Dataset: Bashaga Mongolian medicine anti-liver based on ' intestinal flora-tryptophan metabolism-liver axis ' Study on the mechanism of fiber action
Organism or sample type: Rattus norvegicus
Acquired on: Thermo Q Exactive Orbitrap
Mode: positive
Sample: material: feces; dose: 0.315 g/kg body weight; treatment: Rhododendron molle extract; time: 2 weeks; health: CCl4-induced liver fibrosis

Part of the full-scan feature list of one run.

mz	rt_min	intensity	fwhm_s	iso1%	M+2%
476.410	12.10	6.3e5	11	-	-
350.342	12.10	5.9e5	9	-	-
414.394	12.10	5.6e5	11	-	-
200.219	12.10	2.7e5	15	-	-
270.300	12.10	2.4e5	37	-	-
288.217	12.10	2.3e5	19	-	-
587.467	12.10	2.1e5	22	-	-
826.350	12.10	2.1e5	22	-	-
443.352	12.14	2.5e6	15	-	-
483.381	12.14	1.3e6	11	-	-
593.477	12.14	5.4e5	26	-	-
868.642	12.14	3.1e5	13	-	-
415.395	12.14	2.9e5	13	-	-
200.228	12.18	2.0e6	97	-	-
393.351	12.18	1.1e6	6	-	-
430.261	12.18	8.5e5	6	-	-
501.355	12.18	8.1e5	37	42	-
417.299	12.18	6.5e5	6	-	-
397.383	12.18	6.1e5	11	-	-
310.310	12.18	4.0e5	13	-	-
871.119	12.18	2.9e5	24	-	-
200.255	12.18	2.6e5	19	-	-
191.179	12.18	2.2e5	28	-	-
572.364	12.18	2.0e5	30	-	-
483.287	12.21	5.7e5	9	-	-
545.322	12.21	3.6e5	13	-	-
432.359	12.25	1.2e6	15	-	-
443.295	12.25	5.6e5	9	-	-
414.346	12.25	4.5e5	13	-	-
471.344	12.25	4.3e5	15	-	-
619.490	12.25	3.1e5	6	-	-
454.341	12.29	1.1e6	15	-	-
413.341	12.29	9.9e5	13	-	-
869.629	12.29	3.0e5	13	-	-
671.485	12.29	3.0e5	15	-	-
600.415	12.29	2.6e5	6	-	-
143.959	12.29	2.3e5	15	-	-
421.794	12.29	2.1e5	11	-	-
256.263	12.32	2.0e6	9	-	-
514.483	12.32	8.6e5	11	29	-
428.360	12.32	7.6e5	9	-	-
383.367	12.32	7.3e5	26	-	-
379.299	12.32	4.9e5	9	-	-
649.500	12.32	4.2e5	9	-	-
380.301	12.32	3.7e5	13	-	-
369.351	12.32	3.0e5	11	-	-
125.090	12.32	2.3e5	24	-	-
826.098	12.32	2.3e5	19	-	-
399.325	12.36	9.3e5	15	-	-
433.363	12.36	4.2e5	15	-	-
179.986	12.36	3.4e5	30	-	-
811.590	12.36	3.0e5	13	-	-
617.277	12.36	1.9e5	26	-	-
431.352	12.39	6.9e5	13	-	-
407.331	12.39	6.2e5	11	-	-
189.164	12.39	5.7e5	9	-	-
177.164	12.39	5.2e5	13	-	-
469.329	12.39	4.6e5	17	-	-
135.117	12.39	3.7e5	19	-	-
229.195	12.39	3.4e5	13	-	-
410.363	12.39	3.0e5	9	-	-
149.133	12.39	2.7e5	11	-	-
215.179	12.39	2.6e5	9	-	-
312.326	12.43	2.5e6	9	-	-
393.351	12.43	2.1e6	9	-	-
555.404	12.43	1.7e6	9	49	-
401.341	12.43	1.4e6	15	25	-
423.323	12.43	1.3e6	9	-	-
424.327	12.43	7.0e5	11	-	-
538.388	12.43	6.9e5	15	-	-
217.195	12.43	6.7e5	24	-	-
132.035	12.43	5.5e5	28	-	-
383.330	12.43	5.1e5	11	-	-
647.484	12.43	4.4e5	19	-	-
576.378	12.43	4.0e5	7	-	-
417.209	12.43	2.8e5	24	-	-
606.424	12.46	4.0e5	28	-	-
667.536	12.46	3.6e5	6	-	-
182.022	12.46	3.3e5	47	-	-
813.077	12.46	3.3e5	11	-	-
435.344	12.46	3.2e5	9	-	-
270.330	12.46	2.6e5	19	-	-
649.376	12.46	2.5e5	24	-	-
426.233	12.46	2.3e5	34	-	-
385.292	12.46	2.0e5	43	-	-
640.457	12.50	7.0e5	17	-	-
587.409	12.50	3.7e5	15	-	-
679.501	12.50	1.9e5	11	-	-
298.310	12.54	2.4e6	9	-	-
360.326	12.54	1.7e6	9	-	-
423.362	12.54	1.2e6	11	-	-
130.154	12.54	1.1e6	82	-	-
226.012	12.54	9.6e5	43	-	-
112.520	12.54	9.5e5	37	-	-
140.996	12.54	7.5e5	47	-	-
110.522	12.54	5.6e5	21	-	-
870.872	12.54	3.9e5	24	-	-
142.987	12.54	3.9e5	37	-	-
165.991	12.54	3.7e5	34	-	-
133.530	12.54	3.6e5	37	-	-
